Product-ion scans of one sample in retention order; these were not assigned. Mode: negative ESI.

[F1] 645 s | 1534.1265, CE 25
  Peak m/z norm. int.
---------------------
   78.9583          5
  140.0110          4
  196.0386          4
  203.1798          3
  257.2289         19
  281.2491          3
  285.2612         18
  301.2182        100
  303.2331          8
  311.2760          6
  329.2502         68
  355.2658         45
  436.2858         21
  446.3062          6
  464.3191         15
  748.5319         96
  774.5395         23
  956.3030          3

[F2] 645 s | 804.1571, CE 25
  Peak m/z norm. int.
---------------------
  168.0425          3
  253.2180         14
  255.2339         45
  281.2496        100
  283.2664          4
  480.3113          4
  744.5585         40

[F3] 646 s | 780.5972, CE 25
  Peak m/z norm. int.
---------------------
  255.2341         13
  256.2373         14
  257.2401          4
  301.9532          3
  305.2497        100
  331.2665          3
  332.2683          2
  474.3358          3
  492.3484          7
  720.5549          4
  780.5957         21

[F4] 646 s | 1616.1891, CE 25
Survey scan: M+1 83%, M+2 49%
  Peak m/z norm. int.
---------------------
  253.2184          3
  255.2335          4
  279.2334          3
  281.2496        100
  307.2652          6
  506.3277          4
  770.5737         64
  771.5764          2
  830.6011          2

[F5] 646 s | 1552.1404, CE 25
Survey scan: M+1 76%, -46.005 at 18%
  Peak m/z norm. int.
---------------------
   84.6426          3
  138.9724          3
  140.0117          3
  142.8927          3
  196.0380          4
  255.2343         24
  269.2498         17
  279.2350          4
  281.2496         54
  283.2652         14
  303.2342         26
  305.2497        100
  442.7637          3
  478.2959          7
  732.5645         16
  744.5578         17
  766.5414         47
 1477.5326          3

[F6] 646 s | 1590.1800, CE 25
  Peak m/z norm. int.
---------------------
  253.2183          7
  255.2340         21
  279.2342          3
  281.2496        100
  283.2642          3
  307.2650          2
  480.3076          2
  506.3264          3
  744.5582         39
  770.5739         39
  771.5776          2
  804.5826          2

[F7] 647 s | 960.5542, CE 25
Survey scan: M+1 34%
  Peak m/z norm. int.
---------------------
  146.9610         30
  174.9559        100
  232.0761          5
  336.9175          4
  401.7438          4

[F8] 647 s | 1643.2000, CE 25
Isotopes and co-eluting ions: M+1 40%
  Peak m/z norm. int.
---------------------
   83.4033          5
  238.3296          6
  239.5661          6
  279.2337         12
  281.2492        100
  282.2545         26
  301.9477         11
  307.2652         38
  308.2672         14
  324.4940          7
  428.0332          7
  770.4149          7
  770.5650         32
  771.5721         25
  796.5844         31
  797.5928         25

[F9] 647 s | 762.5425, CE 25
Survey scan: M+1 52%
  Peak m/z norm. int.
---------------------
  140.0109          2
  196.0378          2
  241.2174          5
  253.2180         15
  255.2338         23
  283.2415          4
  285.2599          9
  327.2341          7
  329.2499        100
  343.2673          5
  357.2806          2
  432.2894          5
  450.3015         14
  702.5467         16
  762.5472         26

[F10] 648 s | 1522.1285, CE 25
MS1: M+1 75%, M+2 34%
  Peak m/z norm. int.
---------------------
  102.4416          9
  301.2181         11
  301.9491         20
  303.2337        100
  329.2486         66
  355.2676         33
  361.7570          9
  436.2847         11
  445.9335          9
  450.2998         12
  642.8293          9
  688.9804         10
  736.5296         44
  748.5337         23
  774.5416         13
 1219.0168         12

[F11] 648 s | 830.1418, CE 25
  Peak m/z norm. int.
---------------------
  168.0425          2
  224.0697          2
  253.2183          5
  255.2333          6
  279.2338         22
  281.2496        100
  283.2653          7
  307.2656          8
  506.3284          4
  770.5736         47

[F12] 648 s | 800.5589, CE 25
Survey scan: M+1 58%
  Peak m/z norm. int.
---------------------
  140.0108          3
  196.0379          2
  257.2278          2
  267.2332          4
  279.2341         19
  281.2505          4
  293.2500          5
  311.2756         16
  355.2657        100
  444.2909          6
  462.3008         20
  740.5632         10
  800.5637         20

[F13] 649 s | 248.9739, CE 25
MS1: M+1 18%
  Peak m/z norm. int.
---------------------
   80.0027          1
  248.9739        100

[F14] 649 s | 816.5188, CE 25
  Peak m/z norm. int.
---------------------
   78.9584          9
  267.2342         47
  279.2344         13
  280.2365          8
  281.2493         63
  283.2415         21
  285.2598         22
  301.2189         15
  305.2497         33
  306.2532         50
  307.2559         24
  309.2805         46
  327.2343         56
  329.2498        100
  436.2842         20
  506.3285          8
  748.5301         51
  756.5729         71

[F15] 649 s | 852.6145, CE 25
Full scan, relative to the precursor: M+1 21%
  Peak m/z norm. int.
---------------------
  205.9982          5
  259.2440          7
  281.2477          7
  301.9524         11
  303.2343         56
  327.2377          9
  329.2497        100
  480.3492         10
  480.4622          6
  567.8242          6
  630.7142          6
  716.5304          8
  792.5945         67
  822.8022          6

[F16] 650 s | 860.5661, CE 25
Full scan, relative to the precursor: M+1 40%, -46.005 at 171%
  Peak m/z norm. int.
---------------------
   84.0614          5
  112.9850        100
  183.0964          5
  262.0672          6
  281.2468          8
  283.2536          5
  301.9457          8
  308.2702          9
  322.7949          6
  368.1393          6
  427.3867          6
  686.9455          5
  800.6028         12

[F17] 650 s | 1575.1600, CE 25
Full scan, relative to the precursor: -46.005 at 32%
  Peak m/z norm. int.
---------------------
   78.9582         37
   91.9547         24
  106.4351         23
  124.2296         26
  152.9957         47
  168.6267         25
  279.2332         23
  281.2504         66
  283.2649        100
  301.9786         31
  329.2484         30
  419.2577         32
  577.3814         26
  701.5100         59
  702.5232         61
  788.5521         56
  789.5583         34
 1373.7059         29

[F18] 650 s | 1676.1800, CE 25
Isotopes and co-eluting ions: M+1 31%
  Peak m/z norm. int.
---------------------
   75.9712          6
   78.9581         10
  140.4264          6
  152.9948          9
  160.5067          7
  241.0128         34
  260.3106          6
  281.2489          7
  283.2646         29
  297.0388          7
  307.2648         47
  308.2680          9
  419.2560         12
  581.3165          9
  771.3606          7
  889.5862         82
  890.5901        100
 1054.0243          7

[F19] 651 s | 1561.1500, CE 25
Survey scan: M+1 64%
  Peak m/z norm. int.
---------------------
  196.0383         10
  255.2328         10
  281.2511         26
  282.2537         10
  285.2604         16
  292.8721         10
  301.9476         22
  305.2508         22
  329.2511        100
  330.2536         35
  355.2669         31
  436.2854         11
  462.2888         11
  748.5347         21
  749.5378         26
  774.5537         27
  775.5535         20
 1318.9226         10

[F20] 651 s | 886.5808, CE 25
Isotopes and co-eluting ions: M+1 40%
  Peak m/z norm. int.
---------------------
   90.0793          5
  112.9850        100
  121.9273          5
  229.8772          5
  281.2485          6
  357.2830          8

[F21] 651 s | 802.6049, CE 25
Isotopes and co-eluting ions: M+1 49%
  Peak m/z norm. int.
---------------------
   78.9582          6
  168.0430          5
  224.0695          5
  229.1963          7
  253.2180         17
  255.2345          6
  267.2340         83
  279.2343         16
  281.2498         57
  283.2421         43
  293.2513          6
  327.2344        100
  355.2659          7
  356.2692         10
  474.3385         12
  492.3478         34
  701.5148          6
  742.5775         59

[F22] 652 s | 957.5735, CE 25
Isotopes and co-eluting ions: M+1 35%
  Peak m/z norm. int.
---------------------
  152.9960          9
  241.0129         20
  255.0105          7
  283.2655         18
  301.9473         19
  307.2658         25
  419.1877          7
  419.2527         12
  507.1707          7
  581.3162          8
  834.5936          7
  889.5858        100

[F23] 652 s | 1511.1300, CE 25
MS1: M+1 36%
  Peak m/z norm. int.
---------------------
   81.7187          6
  115.3963          6
  146.6656          6
  192.4509          6
  255.2342         14
  279.2339         16
  280.2378          9
  281.2505         55
  282.2518         11
  305.2496        100
  306.2531         32
  436.2828          7
  703.9910          6
  716.5312          8
  717.5315         10
  724.5314         32
  725.5370         32

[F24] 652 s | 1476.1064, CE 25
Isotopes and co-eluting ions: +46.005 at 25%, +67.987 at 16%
  Peak m/z norm. int.
---------------------
  140.0114          2
  253.2181          4
  255.2339         40
  281.2496        100
  282.2550          3
  452.2833          6
  716.5273         46

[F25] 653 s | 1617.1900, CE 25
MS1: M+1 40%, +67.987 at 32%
  Peak m/z norm. int.
---------------------
   86.5956          6
  234.9726          6
  255.2336         16
  279.2343         54
  280.2385         11
  281.2495        100
  282.2532         28
  283.2659         17
  284.2684          6
  307.2648         16
  537.2797          6
  744.5552         11
  745.5654          9
  770.5771         53
  771.5771         51
  796.5835          8
  797.6018          9
  825.0157          6

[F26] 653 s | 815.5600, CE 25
  Peak m/z norm. int.
---------------------
   78.9583         31
  152.9955         54
  279.2345         28
  280.2374         19
  281.2499         14
  283.2654         37
  284.2686         24
  305.2494        100
  306.2536         92
  307.2613         20
  308.2671         14
  309.2822         15
  310.2849         12
  419.2600         18
  420.2642         17
  728.5339         62
  755.5814         76
  815.5720         18

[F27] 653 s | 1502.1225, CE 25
  Peak m/z norm. int.
---------------------
  140.0112          2
  253.2189          4
  255.2339         33
  281.2496        100
  282.2508          2
  452.2793          4
  716.5269         40
  742.5475          3

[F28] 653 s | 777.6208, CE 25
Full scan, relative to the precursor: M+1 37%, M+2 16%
  Peak m/z norm. int.
---------------------
   78.9582          6
  168.0429         22
  253.2181          9
  254.2215          5
  255.2335          5
  267.2340         14
  268.2373         10
  283.2658          2
  305.2507          2
  329.2502          3
  717.5931        100

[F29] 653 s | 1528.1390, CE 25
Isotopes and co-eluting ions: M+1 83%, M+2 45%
  Peak m/z norm. int.
---------------------
   78.9579          2
  140.0115          2
  253.2183          4
  255.2339         21
  281.2496        100
  282.2535          3
  452.2797          2
  478.2961          2
  716.5268         28
  742.5443         11

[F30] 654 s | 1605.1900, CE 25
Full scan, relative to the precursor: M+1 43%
  Peak m/z norm. int.
---------------------
   82.0640          6
   84.4423          6
   93.5969          6
  175.9669          6
  213.7949         20
  255.2335         12
  269.2497         36
  270.2522          7
  279.2338         24
  281.2494        100
  281.2821          8
  282.2546         19
  283.2690          9
  758.5742         28
  759.5760         24
  770.5770         24
  771.5789         24
  803.1268          8

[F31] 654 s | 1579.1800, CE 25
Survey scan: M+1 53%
  Peak m/z norm. int.
---------------------
  112.2935          9
  255.2341         26
  269.2496         26
  281.2500        100
  282.2540         26
  301.9770         13
  303.2347         22
  310.2971         10
  420.4600         12
  480.3074         10
  717.5258         15
  744.5602         22
  745.5676         11
  758.5742         15
  759.5815         16
  767.5430         10
  901.0115         10
 1165.5516         10

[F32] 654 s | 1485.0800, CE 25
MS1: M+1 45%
  Peak m/z norm. int.
---------------------
  140.0117          7
  253.2179         10
  255.2339         33
  256.2369          7
  259.2440          5
  281.2495        100
  281.2824          5
  282.2523         25
  283.2657         31
  284.2699          9
  301.9500          6
  303.2341         67
  304.2367         21
  305.2505         10
  716.5261         27
  717.5303         22
  766.5387         21
  767.5479         19

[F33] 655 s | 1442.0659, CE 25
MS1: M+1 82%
  Peak m/z norm. int.
---------------------
  214.1126          6
  253.2175          8
  255.2339         35
  279.2351          9
  281.2494        100
  305.2501        100
  436.2864         11
  452.2826          8
  716.5269         36
  724.5311         41

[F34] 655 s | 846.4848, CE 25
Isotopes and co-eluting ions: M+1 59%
  Peak m/z norm. int.
---------------------
  112.9853          6
  255.2335         15
  281.2490         29
  298.0017         25
  303.2351          6
  411.2078         22
  536.2296         25
  562.2479         17
  582.4509          4
  716.5236          5
  846.4835        100

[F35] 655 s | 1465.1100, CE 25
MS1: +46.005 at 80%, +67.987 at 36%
  Peak m/z norm. int.
---------------------
  140.0119          8
  253.2220          8
  254.2204          7
  255.2340         45
  256.2381         13
  281.2498        100
  282.2535         42
  292.0242          7
  405.7839          7
  716.5273         33
  717.5281         37

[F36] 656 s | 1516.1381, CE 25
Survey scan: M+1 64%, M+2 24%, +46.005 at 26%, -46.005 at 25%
  Peak m/z norm. int.
---------------------
  196.0382          2
  281.2497        100
  282.2528          3
  478.2949          4
  742.5432         30

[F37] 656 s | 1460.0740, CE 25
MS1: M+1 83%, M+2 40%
  Peak m/z norm. int.
---------------------
  253.2181          7
  255.2339         14
  281.2497        100
  478.2979          3
  716.5264         17
  742.5428         19

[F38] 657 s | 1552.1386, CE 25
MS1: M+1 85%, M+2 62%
  Peak m/z norm. int.
---------------------
  140.0111          3
  196.0378          2
  259.2444          7
  281.2492          7
  283.2653         43
  303.2341        100
  480.3112          8
  766.5428         49

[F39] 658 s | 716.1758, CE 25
  Peak m/z norm. int.
---------------------
  140.0114          3
  196.0385          2
  253.2182         27
  255.2338         35
  281.2496        100
  283.2657          7
  452.2804          4

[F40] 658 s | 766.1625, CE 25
  Peak m/z norm. int.
---------------------
  140.0115          4
  196.0375          3
  259.2441          8
  283.2652         43
  303.2340        100
  480.3122          8

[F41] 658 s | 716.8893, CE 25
  Peak m/z norm. int.
---------------------
  140.0114          4
  196.0382          2
  253.2182         29
  254.2219          2
  255.2338         34
  256.2372          3
  281.2497        100
  282.2528         10
  283.2654         10
  452.2812          4

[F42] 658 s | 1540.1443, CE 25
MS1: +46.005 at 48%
  Peak m/z norm. int.
---------------------
  140.0117          3
  196.0378          2
  259.2457          6
  281.2502         11
  282.2523          4
  283.2656         40
  284.2707          2
  303.2341        100
  480.3124          8
  766.3867          4
  766.5419         52

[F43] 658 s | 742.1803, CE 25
  Peak m/z norm. int.
---------------------
  281.2496        100
  478.2969          4

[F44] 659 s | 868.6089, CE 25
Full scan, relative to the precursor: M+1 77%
  Peak m/z norm. int.
---------------------
  101.0348         15
  153.9601         13
  173.0588         12
  291.2346         51
  295.2661         42
  297.2817         26
  303.2343         78
  305.2495        100
  331.2703         17
  332.2735         17
  420.4293         16
  520.3427         16
  808.5986         94

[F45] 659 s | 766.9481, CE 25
  Peak m/z norm. int.
---------------------
  140.0114          5
  196.0377          4
  259.2443          7
  283.2653         47
  284.2689          6
  303.2340        100
  304.2374         13
  480.3116          7

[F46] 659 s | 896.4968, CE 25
  Peak m/z norm. int.
---------------------
  108.9803          7
  124.0887          9
  271.2653          8
  274.8358          9
  283.2651         14
  298.0038         25
  301.9039         32
  303.2351         32
  367.3335          9
  386.2970          9
  433.1928         24
  556.4192         10
  564.2628         44
  584.2349         30
  896.4976        100

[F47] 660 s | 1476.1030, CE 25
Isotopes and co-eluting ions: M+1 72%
  Peak m/z norm. int.
---------------------
   96.9328          6
  142.1040          5
  253.2176         32
  255.2343         27
  281.2497        100
  282.2533         10
  283.2652         12
  301.9026         11
  597.1662          6
  645.5806          6
  716.5256         36
  742.5451         10
  743.5549          8
 1146.3549          7

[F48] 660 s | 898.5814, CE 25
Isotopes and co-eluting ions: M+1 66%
  Peak m/z norm. int.
---------------------
  112.9848        100
  265.7262          8
  269.1281          8
  301.9522          8
  337.9541         10
  591.2214         12
  855.9891         11

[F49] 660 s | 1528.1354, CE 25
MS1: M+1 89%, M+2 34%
  Peak m/z norm. int.
---------------------
  140.0112          3
  253.2189          3
  255.2331          2
  281.2495        100
  282.2538          2
  283.2646          3
  303.2347          4
  304.2370          2
  478.2953          4
  716.5264          2
  742.5427         29

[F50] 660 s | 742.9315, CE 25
  Peak m/z norm. int.
---------------------
  140.0116          2
  281.2496        100
  282.2528         15
  478.2959          3

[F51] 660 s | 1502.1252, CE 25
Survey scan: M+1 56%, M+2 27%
  Peak m/z norm. int.
---------------------
   78.9581          2
  140.0111          3
  253.2181         15
  255.2335          9
  281.2496        100
  282.2531          3
  283.2655          5
  478.2959          4
  716.5268         18
  742.5424         18

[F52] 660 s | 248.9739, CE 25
  Peak m/z norm. int.
---------------------
  142.9655          1
  241.0895          1
  248.9740        100

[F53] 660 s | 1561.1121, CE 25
  Peak m/z norm. int.
---------------------
  122.3094          6
  140.0117          7
  272.8152          6
  281.2512         23
  283.2653         71
  284.2686         18
  301.8973         12
  303.2339        100
  304.2371         27
  309.2805         11
  329.2507         47
  330.2538         17
  380.4427          8
  742.5479          7
  766.5447         22
  767.5491         21
  792.5626         24
  793.5649         22

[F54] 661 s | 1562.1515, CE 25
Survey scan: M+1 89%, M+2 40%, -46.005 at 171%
  Peak m/z norm. int.
---------------------
   78.9579          2
  140.0112          3
  196.0383          3
  255.2342          3
  281.2497        100
  283.2653         16
  284.2671          3
  303.2338         27
  304.2379          7
  309.2802          2
  329.2502         11
  330.2540          4
  478.2973          3
  742.5433         30
  766.5438          7
  767.5422          3
  792.5547          4
  793.5620          4

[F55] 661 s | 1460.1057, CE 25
  Peak m/z norm. int.
---------------------
  253.2182          6
  255.2340          3
  281.2496        100
  283.2653          2
  478.2957          3
  716.5258          7
  742.5428         29

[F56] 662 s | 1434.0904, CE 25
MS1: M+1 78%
  Peak m/z norm. int.
---------------------
  101.0470          3
  116.0477          4
  140.0112          5
  253.2183         71
  255.2338         31
  281.2498        100
  283.2649         17
  480.3161          4
  632.8640          3
  716.5278         74
 1385.7000          4

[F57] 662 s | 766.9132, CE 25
  Peak m/z norm. int.
---------------------
  140.0116          5
  196.0380          3
  259.2442          8
  283.2652         46
  284.2689          5
  303.2340        100
  304.2377         14
  480.3121          7

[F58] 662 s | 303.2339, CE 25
  Peak m/z norm. int.
---------------------
  132.9903          9
  173.0584          8
  213.8051          8
  303.2348        100

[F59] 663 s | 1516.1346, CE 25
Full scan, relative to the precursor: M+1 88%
  Peak m/z norm. int.
---------------------
  281.2496        100
  282.2549          3
  303.2342          2
  478.2958          3
  742.5429         27

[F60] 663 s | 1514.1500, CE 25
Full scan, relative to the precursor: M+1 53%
  Peak m/z norm. int.
---------------------
   87.5921          5
  140.0111          5
  190.0658          5
  215.1263          5
  244.8086          5
  264.3559          5
  268.4190          5
  281.2498        100
  282.2528         46
  283.2631         17
  303.2341         36
  304.2387         11
  742.5436         13
  743.5461         18
  744.5513          8
  766.5452         12
  823.0932          6
 1381.6384          6

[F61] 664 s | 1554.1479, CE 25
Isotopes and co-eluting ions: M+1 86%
  Peak m/z norm. int.
---------------------
  196.0376          2
  281.2496        100
  282.2531          2
  283.2639          2
  303.2339          2
  478.2966          3
  742.5433         34
  743.5508          2

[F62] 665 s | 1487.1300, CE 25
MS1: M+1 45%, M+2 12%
  Peak m/z norm. int.
---------------------
  140.0116          2
  281.2496        100
  282.2531         27
  478.2956          4
  742.5427         21
  743.5463         21

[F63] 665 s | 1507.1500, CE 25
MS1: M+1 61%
  Peak m/z norm. int.
---------------------
  200.7122          4
  248.6650          4
  255.2337        100
  256.2370         27
  281.2495         94
  282.2530         28
  290.0880          5
  329.2485          5
  464.3151         12
  465.3238          5
  702.5479         46
  703.5495         42
  707.1333          4
  728.5595         41
  729.5678         47
  763.5704          6
 1029.8707          4
 1068.6536          4

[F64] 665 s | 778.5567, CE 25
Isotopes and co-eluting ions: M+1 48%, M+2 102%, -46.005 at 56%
  Peak m/z norm. int.
---------------------
  168.0437          3
  255.2337         31
  255.2622          2
  259.2443          6
  281.2496         21
  303.2341        100
  305.2500          7
  331.2660          5
  332.2692          5
  333.2729          3
  464.3172          3
  474.3370          3
  492.3486         14
  718.5332          8
  728.5638          7

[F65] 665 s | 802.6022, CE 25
  Peak m/z norm. int.
---------------------
   78.9583         10
  152.9951         24
  253.2186         26
  255.2339         11
  267.2339         21
  279.2337         49
  281.2498         43
  283.2672         20
  293.2498        100
  297.2816         18
  301.9478          6
  327.2347         19
  419.2616         10
  433.2769         15
  437.2724          8
  466.3353          7
  715.5302         27
  742.5738         60

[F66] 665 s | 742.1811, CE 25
  Peak m/z norm. int.
---------------------
  140.0114          2
  281.2496        100
  478.2964          4

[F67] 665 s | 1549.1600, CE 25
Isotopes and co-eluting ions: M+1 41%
  Peak m/z norm. int.
---------------------
   80.4735          9
  186.1747          8
  255.2330         46
  281.2501        100
  282.2535         21
  310.7779         11
  384.0524          8
  441.5094          9
  537.4128          8
  729.5716         24
  744.5590         19
  745.5569         25
  820.7491         10

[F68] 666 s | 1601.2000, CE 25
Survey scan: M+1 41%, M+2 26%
  Peak m/z norm. int.
---------------------
  101.8344          5
  112.9850         39
  220.3560          5
  255.2341         14
  275.3536          4
  281.2497        100
  282.2529         28
  283.2664         11
  290.0892          5
  305.2494         28
  306.2551          8
  307.2658         19
  308.2699          6
  486.4431          4
  728.5660         34
  729.5673         33
  796.5917         26
  797.5889         28

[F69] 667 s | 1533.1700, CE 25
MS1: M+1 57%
  Peak m/z norm. int.
---------------------
  253.2186          3
  255.2338         13
  256.2372          3
  281.2497        100
  282.2528         28
  446.3065          2
  464.3181          7
  465.3219          3
  728.5630         46
  729.5673         46
  789.5840          2

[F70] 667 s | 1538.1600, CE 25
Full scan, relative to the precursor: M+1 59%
  Peak m/z norm. int.
---------------------
  153.8820          8
  159.1971          8
  176.7007          8
  253.2186          8
  255.2336         74
  256.2361          9
  269.2502         11
  281.2497        100
  282.2528         20
  283.2645         23
  295.2664         11
  303.2347         19
  363.1718          8
  704.5645         31
  742.5421         15
  758.5743         40
  759.5955          8
 1014.4675          8

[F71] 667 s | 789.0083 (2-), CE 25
  Peak m/z norm. int.
---------------------
  253.2181          3
  255.2337          9
  281.2495        100
  282.2529         13
  446.3044          3
  464.3172          9
  728.5629         51
  729.5668         29

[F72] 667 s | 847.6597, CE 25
  Peak m/z norm. int.
---------------------
   78.9582          9
  146.0511          4
  168.0426         24
  267.2337          6
  281.2502         30
  282.2527         38
  283.2571         23
  295.2658         15
  296.2689         24
  297.2719         10
  305.2175          5
  309.2810          6
  330.2567          6
  398.2248          4
  605.9894          5
  786.5922          5
  787.6289        100

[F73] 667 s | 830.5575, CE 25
  Peak m/z norm. int.
---------------------
  112.9851          2
  168.0430          3
  253.2179          4
  255.2336         10
  279.2339         18
  281.2496        100
  283.2659          5
  307.2656         12
  506.3275          4
  770.5736         35

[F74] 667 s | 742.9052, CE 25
  Peak m/z norm. int.
---------------------
  140.0111          3
  279.2341         18
  281.2497        100
  282.2527         11
  283.2655          6
  478.2959          3

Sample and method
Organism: Homo sapiens
Instrument: ABI Sciex 6600 TripleTOF
Genotype: circLARP2 knockout
Material: Cultured cells
Strain: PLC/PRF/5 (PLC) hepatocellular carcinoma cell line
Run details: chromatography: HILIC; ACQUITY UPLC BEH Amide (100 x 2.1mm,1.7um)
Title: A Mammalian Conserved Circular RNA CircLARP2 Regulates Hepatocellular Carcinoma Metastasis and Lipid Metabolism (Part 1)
